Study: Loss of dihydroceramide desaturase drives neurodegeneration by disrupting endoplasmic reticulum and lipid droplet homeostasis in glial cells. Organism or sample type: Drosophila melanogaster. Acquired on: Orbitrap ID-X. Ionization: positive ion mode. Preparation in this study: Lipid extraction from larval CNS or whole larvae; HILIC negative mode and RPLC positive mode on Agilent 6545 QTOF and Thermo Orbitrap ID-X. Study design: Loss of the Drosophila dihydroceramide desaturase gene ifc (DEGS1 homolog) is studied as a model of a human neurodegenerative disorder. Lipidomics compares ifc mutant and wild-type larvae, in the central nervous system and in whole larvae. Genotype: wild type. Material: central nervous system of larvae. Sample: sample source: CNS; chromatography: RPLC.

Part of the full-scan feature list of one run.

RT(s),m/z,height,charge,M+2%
944,783.572,1.2e5,-,-
944,1280.890,1.1e5,1,53
944,867.474,8.6e4,-,-
944,749.533,7.8e4,1,-
944,1232.745,7.3e4,-,-
944,1489.531,5.5e4,-,-
944,750.446,5.1e4,-,-
944,1452.081,5.0e4,-,-
944,1266.874,5.0e4,1,-
944,797.445,4.8e4,-,-
944,1440.516,4.6e4,2,-
944,771.514,5.4e4,1,-
944,1294.906,5.3e4,-,-
945,577.519,2.4e5,-,-
945,1251.838,2.2e5,1,31
945,225.207,1.4e5,-,-
945,728.462,1.2e5,1,-
945,1215.766,1.2e5,-,-
945,692.582,8.6e4,-,-
945,836.594,7.9e4,-,-
945,403.233,4.6e4,-,-
945,502.317,4.6e4,-,-
945,735.564,3.2e5,1,-
945,866.470,2.2e5,-,-
945,888.452,1.8e5,1,15
945,720.614,1.6e5,1,-
945,794.590,1.3e5,-,-
945,663.531,8.3e4,1,-
945,910.435,7.4e4,-,-
945,1231.741,7.1e4,-,-
946,1401.987,2.9e5,1,40
946,747.573,2.5e5,1,-
946,641.475,1.8e5,1,-
946,774.459,1.3e5,1,-
946,720.554,1.3e5,1,-
946,578.522,7.7e4,-,-
946,796.441,7.4e4,-,-
946,763.596,6.7e4,-,-
946,1423.968,6.4e4,1,-
946,802.457,5.5e4,1,-
946,693.585,5.3e4,-,-
946,904.419,5.0e4,-,-
946,677.547,4.9e4,-,-
946,1236.826,4.8e4,-,-
947,576.466,2.0e5,1,-
947,618.512,9.2e4,-,-
947,819.448,5.9e4,1,-
947,911.438,5.7e4,-,-
947,691.546,4.4e4,-,-
947,804.488,5.2e4,1,-
948,1476.090,1.9e5,-,-
948,729.526,1.6e5,-,-
949,728.522,3.2e5,-,-
949,788.597,3.1e5,-,-
949,722.554,2.6e5,1,-
949,983.534,1.9e5,-,-
949,1004.512,1.2e5,-,-
949,1496.065,1.0e5,1,59
949,864.525,8.9e4,-,-
949,824.545,8.6e4,1,-
949,745.630,7.7e4,1,-
949,798.646,7.6e4,1,-
949,887.712,7.3e4,-,-
949,1477.093,6.7e4,-,-
949,775.569,6.6e4,-,-
949,831.630,5.2e4,-,-
949,756.521,4.8e4,-,-
949,936.567,4.4e4,-,-
949,600.468,4.3e4,-,-
949,796.077,1.1e5,-,-
949,682.561,8.7e4,-,-
949,411.770,4.6e4,-,-
950,822.541,3.2e5,-,-
950,785.622,2.0e5,-,-
950,874.554,1.8e5,-,-
950,809.576,8.0e4,-,-
950,803.560,7.2e4,1,-
950,512.495,6.2e4,-,-
950,885.528,5.7e4,-,-
951,892.546,1.5e5,1,21
951,1198.856,5.8e4,-,-
951,555.546,4.5e4,-,-
951,914.621,6.1e4,-,-
951,632.528,5.8e4,-,-
951,982.530,2.9e5,-,-
951,807.068,1.6e5,-,-
951,868.537,1.3e5,1,-
951,795.576,1.2e5,1,-
951,597.593,1.1e5,1,-
951,960.549,1.0e5,1,-
951,875.557,1.0e5,1,-
951,1005.516,9.8e4,-,-
951,998.497,8.1e4,-,-
951,804.059,7.4e4,2,-
951,1280.889,6.9e4,-,-
951,1408.027,5.3e4,-,-
951,1187.866,4.8e4,-,-
951,895.048,4.4e4,-,-
952,730.538,3.3e5,1,-
952,714.507,2.8e5,-,-
952,885.705,2.3e5,1,-
952,782.569,2.2e5,-,-
952,532.470,2.1e5,1,-
952,823.544,1.5e5,-,-
952,575.445,9.9e4,-,-
952,802.559,8.4e4,-,-
952,553.390,7.0e4,-,-
952,758.528,5.7e4,-,-
952,905.541,5.4e4,-,-
952,589.461,5.2e4,-,-
952,496.421,4.9e4,-,-
952,984.537,4.8e4,-,-
952,891.544,3.0e5,-,-
952,1406.020,1.0e5,-,-
952,220.935,7.4e4,-,-
952,611.608,5.7e4,-,-
952,769.527,4.7e4,-,-
952,520.333,4.4e4,-,-
952,554.525,7.8e4,1,-
954,770.029,5.4e4,2,-
954,1407.023,5.6e4,-,-
954,656.401,5.1e4,-,-
955,716.485,1.2e5,-,-
957,914.468,2.6e5,1,-
957,716.552,1.8e5,-,-
957,845.463,1.2e5,-,-
957,685.526,5.5e4,1,-
957,242.917,4.3e4,-,-
957,936.450,1.5e5,1,15
957,958.431,9.1e4,1,-
957,823.482,8.2e4,-,-
957,952.414,5.2e4,-,-
958,876.531,4.3e4,-,-
958,846.467,5.8e4,-,-
958,824.485,4.5e4,-,-
959,828.473,9.8e4,-,-
959,1498.985,6.8e4,-,-
959,890.444,6.5e4,-,-
959,760.464,4.5e4,-,-
960,768.551,8.6e4,1,-
960,800.474,3.0e5,-,-
960,892.486,2.9e5,1,-
960,638.608,2.2e5,1,-
960,1477.003,2.2e5,-,-
960,594.509,1.8e5,1,-
960,805.633,1.7e5,-,-
960,630.509,1.7e5,1,-
960,210.134,1.5e5,-,-
960,822.456,1.4e5,1,-
960,790.610,1.3e5,1,-
960,1465.510,1.2e5,-,-
960,702.534,1.1e5,1,-
960,1184.743,1.1e5,-,-
960,744.554,9.3e4,-,-
960,794.554,8.6e4,1,-
960,831.658,8.6e4,-,-
960,1105.246,8.3e4,-,-
960,1452.513,8.0e4,-,-
960,784.542,8.0e4,-,-
960,636.556,7.3e4,-,-
960,784.497,7.3e4,-,-
960,1020.781,6.9e4,1,-
960,706.538,6.1e4,-,-
960,811.603,5.5e4,-,-
960,749.545,4.9e4,-,-
960,1473.492,4.8e4,-,-
960,632.528,4.8e4,-,-
960,571.432,4.8e4,-,-
960,820.652,4.6e4,-,-
960,559.509,4.5e4,-,-
960,493.353,4.4e4,-,-
961,1454.519,2.1e5,1,-
961,810.600,1.0e5,-,-
961,510.895,4.5e4,2,-
961,760.559,2.7e5,-,-
961,730.538,2.2e5,-,-
961,789.611,1.9e5,-,-
961,717.555,1.8e5,-,-
961,1416.041,1.5e5,1,74
961,1443.024,1.4e5,2,-
961,735.496,1.4e5,2,-
961,1093.252,1.3e5,2,-
961,801.478,1.3e5,-,-
961,1465.008,1.1e5,1,-
961,447.396,1.0e5,-,-
961,1462.083,1.0e5,1,49
961,1104.244,8.2e4,2,-
961,774.575,8.2e4,1,-
961,1451.009,8.0e4,1,70
961,1463.504,8.0e4,-,-
961,1469.985,7.9e4,1,55
961,741.513,7.6e4,-,-
961,749.579,7.6e4,-,-
961,1462.000,7.2e4,2,-
961,1206.723,6.3e4,-,-
961,1145.774,6.0e4,-,-
961,722.508,5.8e4,-,-
961,543.340,5.0e4,-,-
961,723.513,4.8e4,-,-
961,337.274,4.7e4,-,-
961,1473.996,4.7e4,1,-
961,801.585,4.6e4,-,-
961,974.749,4.3e4,-,-
962,1107.754,5.3e4,2,-
963,754.477,3.2e5,1,-
963,761.562,1.1e5,-,-
963,1451.512,1.3e5,-,-
963,582.473,9.5e4,1,-
963,1466.514,7.0e4,-,-
963,1107.251,5.9e4,-,-
963,1184.241,5.9e4,-,-
963,1094.757,5.2e4,-,-
963,1474.498,4.8e4,-,-
963,1195.232,4.3e4,-,-
963,667.491,1.4e5,1,-
963,1463.004,7.5e4,-,-
963,784.627,5.4e4,-,-
964,1185.245,4.9e4,-,-
964,732.613,2.1e5,1,20
964,1475.999,1.5e5,-,-
964,746.629,8.8e4,1,-
964,659.492,8.2e4,2,-
964,1478.006,7.7e4,-,-
964,575.445,5.9e4,-,-
964,589.461,4.6e4,-,-
965,600.499,5.2e4,1,-
965,572.467,4.7e4,-,-
965,1472.991,4.5e4,-,-
966,1497.982,4.9e4,-,-
966,936.449,1.3e5,1,-
966,845.463,1.3e5,-,-
966,675.543,9.8e4,-,-
966,958.431,8.6e4,1,-
966,1172.801,7.8e4,1,32
966,1144.771,6.7e4,-,-
966,776.460,6.6e4,1,-
966,930.435,5.8e4,-,-
966,839.447,5.3e4,1,-
966,952.415,4.6e4,1,-
966,668.619,7.9e4,-,-
966,817.465,6.8e4,-,-
966,502.316,5.8e4,-,-
968,530.348,1.3e5,-,-
968,846.467,6.7e4,-,-
968,824.485,4.7e4,-,-
968,980.413,4.6e4,1,-
968,632.528,6.1e4,1,-
968,646.544,1.9e5,1,-
968,660.559,1.1e5,1,-
969,754.619,3.1e5,1,10
969,604.497,2.9e5,1,-
969,1480.033,8.0e4,1,-
969,796.666,7.2e4,1,-
969,617.492,6.5e4,1,-
969,603.477,5.9e4,-,-
969,581.421,5.5e4,1,-
969,242.917,5.2e4,-,-
969,709.526,4.6e4,1,-
969,559.439,2.7e5,1,8
969,731.543,1.3e5,-,-
970,1458.052,2.3e5,1,56
970,742.573,2.0e5,-,-
970,1482.041,5.1e4,-,-
970,794.567,4.4e4,1,-
971,828.622,1.2e5,-,-
971,743.501,7.8e4,-,-
971,1234.758,7.0e4,-,-
971,831.649,1.0e5,1,-
971,815.627,8.3e4,-,-
972,844.662,3.0e5,1,10
972,602.522,2.7e5,-,-
972,1487.077,2.6e5,1,-
972,780.493,1.9e5,1,13
972,743.572,1.1e5,-,-
972,816.625,9.4e4,-,-
972,827.494,7.9e4,1,-
972,776.543,5.3e4,-,-
972,936.567,5.3e4,-,-
972,788.599,1.2e5,-,-
972,622.531,6.9e4,-,-
972,1132.275,5.0e4,2,-
972,918.501,2.0e5,-,-
972,802.476,8.2e4,-,-
972,648.556,8.1e4,1,-
972,802.607,6.4e4,1,-
972,1146.777,5.0e4,-,-
973,830.646,3.0e5,-,-
973,718.574,1.9e5,1,12
973,826.490,1.8e5,-,-
973,597.449,1.5e5,1,-
973,663.575,1.4e5,1,-
973,848.472,1.3e5,1,-
973,619.504,1.1e5,-,-
973,633.520,8.6e4,-,-
973,676.587,7.8e4,1,-
973,800.591,6.6e4,-,-
973,603.526,5.5e4,-,-
973,761.511,5.4e4,2,-
973,1223.768,4.5e4,2,-
973,786.574,1.0e5,1,-
973,594.500,9.0e4,-,-
974,662.572,3.2e5,-,-
974,843.480,7.3e4,-,-
974,940.483,2.3e5,1,17
974,919.505,9.2e4,-,-
974,984.447,9.1e4,1,-
974,849.497,8.3e4,1,-
974,767.530,6.9e4,-,-
974,956.452,5.3e4,-,-
974,742.487,4.9e4,-,-
975,962.465,1.3e5,1,13
975,854.489,9.8e4,-,-
975,930.723,6.0e4,1,-
975,865.463,5.5e4,1,-
975,664.624,4.9e4,-,-
975,803.479,4.6e4,-,-
975,871.479,1.3e5,1,-
975,978.431,5.2e4,1,-
977,794.554,4.4e4,-,-
977,512.504,7.3e4,1,-
977,1006.429,5.7e4,1,-
978,548.517,2.6e5,-,-
978,814.559,1.1e5,1,-
979,780.635,3.1e5,1,-
979,492.454,2.9e5,1,-
979,726.543,1.6e5,1,-
979,549.520,9.5e4,-,-
979,520.485,5.7e4,-,-
979,396.899,4.9e4,-,-
979,816.485,4.4e4,1,-
979,709.526,3.2e5,1,13
979,669.533,1.0e5,1,-
979,822.682,7.1e4,1,25
979,440.863,4.4e4,-,-
980,731.508,1.2e5,1,11
980,253.239,1.3e5,-,-
980,556.442,4.3e4,1,-
981,849.585,4.5e4,-,-
982,225.207,1.9e5,-,-
982,726.504,1.7e5,1,14
982,220.935,1.5e5,-,-
982,242.917,1.2e5,-,-
982,748.486,6.4e4,1,-
983,418.881,6.0e4,-,-
983,327.895,4.7e4,-,-
983,706.529,1.0e5,-,-
985,1006.429,5.1e4,1,-
985,940.483,2.0e5,-,-
985,962.465,1.4e5,-,-
985,580.493,1.2e5,1,-
985,460.269,1.2e5,-,-
985,742.569,1.0e5,-,-
985,849.497,9.0e4,1,-
985,984.447,8.9e4,1,16
985,872.483,7.5e4,1,-
985,956.452,5.4e4,1,-
985,608.525,4.3e4,-,-
986,585.449,7.8e4,1,-
986,941.487,8.9e4,-,-
986,815.627,7.2e4,1,-
987,756.552,2.4e5,-,-
987,918.501,1.7e5,1,16
987,871.479,1.5e5,-,-
987,780.492,1.4e5,-,-
987,540.535,1.3e5,-,-
987,792.622,8.5e4,1,-
987,1476.099,8.4e4,1,41
987,743.572,5.5e4,-,-
987,798.600,5.0e4,1,-
987,787.596,1.7e5,1,14
987,778.606,1.0e5,1,-
987,848.472,9.7e4,1,-
987,827.494,6.9e4,1,-
987,845.665,6.3e4,-,-
987,843.480,5.8e4,-,-
987,865.463,5.4e4,1,-
987,257.074,4.3e4,-,-
988,826.490,1.3e5,-,-
988,800.590,4.4e4,-,-
989,844.661,1.8e5,-,-
989,744.590,1.1e5,1,-
989,742.498,1.1e5,-,-
989,802.476,6.8e4,1,-
989,781.496,6.6e4,1,-
989,978.431,5.4e4,-,-
990,854.489,8.0e4,1,19
990,766.655,1.4e5,1,16
990,963.469,6.8e4,-,-
990,541.538,4.8e4,-,-
990,687.517,2.4e5,1,12
990,886.697,8.4e4,1,22
991,738.624,5.4e4,1,-
991,688.587,1.4e5,1,13
992,623.465,1.2e5,1,13
992,659.536,5.0e4,-,-
992,550.483,5.0e4,1,-
992,790.248,1.1e5,1,-
992,752.520,9.2e4,1,-
992,645.520,7.0e4,1,-
992,556.530,5.4e4,-,-
